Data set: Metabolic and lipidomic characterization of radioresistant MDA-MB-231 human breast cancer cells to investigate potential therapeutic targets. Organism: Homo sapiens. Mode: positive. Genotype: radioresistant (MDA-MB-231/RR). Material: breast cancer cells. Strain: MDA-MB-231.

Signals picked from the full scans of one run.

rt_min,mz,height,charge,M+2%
1.53,732.5,3.7e4,1,-
1.55,1010.9,6.0e4,-,-
1.55,786.2,3.6e4,-,-
1.55,1012.2,4.9e4,-,-
1.55,803.5,4.5e4,-,-
1.55,788.2,4.1e4,-,-
1.56,1011.6,6.0e4,1,-
1.56,760.7,5.5e4,-,-
1.57,1011.1,5.7e4,-,-
1.59,786.8,6.5e4,-,-
1.60,760.6,6.8e4,-,-
1.60,803.0,5.9e4,-,-
1.60,787.5,5.8e4,-,-
1.60,802.8,5.7e4,-,-
1.60,800.8,4.7e4,-,-
1.60,802.1,4.3e4,-,-
1.60,818.9,4.0e4,1,-
1.60,1012.9,3.8e4,-,-
1.60,507.6,4.7e4,1,-
1.60,800.6,3.9e4,-,-
1.60,786.2,3.6e4,-,-
1.60,1011.7,5.7e4,-,-
1.61,803.5,5.0e4,-,-
1.63,803.1,6.5e4,-,-
1.64,786.5,6.6e4,1,-
1.64,801.1,5.6e4,1,-
1.64,1010.7,4.8e4,-,-
1.64,819.1,4.3e4,1,-
1.64,819.4,4.1e4,1,-
1.64,803.7,4.0e4,1,-
1.64,760.6,5.5e4,1,27
1.64,1012.2,5.3e4,-,-
1.64,818.8,5.0e4,1,29
1.65,761.0,4.2e4,-,-
1.66,1011.6,7.7e4,1,-
1.66,801.5,4.7e4,-,-
1.66,1011.3,9.1e4,1,-
1.66,802.8,8.1e4,-,-
1.66,760.6,7.8e4,1,-
1.66,787.1,7.3e4,1,24
1.66,1012.0,6.2e4,1,27
1.66,786.7,5.8e4,-,-
1.66,507.6,4.9e4,1,-
1.66,788.1,4.8e4,1,-
1.66,800.8,4.6e4,-,-
1.66,804.2,4.2e4,1,-
1.66,732.6,3.7e4,1,-
1.67,760.2,3.8e4,-,-
1.69,1011.7,4.5e4,-,-
1.69,786.4,4.4e4,-,-
1.69,506.6,3.8e4,-,-
1.91,615.2,4.2e4,1,-
1.91,563.2,5.3e4,1,16
1.91,614.8,4.8e4,1,-
1.91,1011.5,5.4e4,1,-
1.91,1012.2,4.0e4,1,26
1.92,1011.3,6.1e4,1,-
1.92,506.7,4.9e4,1,18
1.92,787.1,3.8e4,1,27
1.93,506.6,4.6e4,-,-
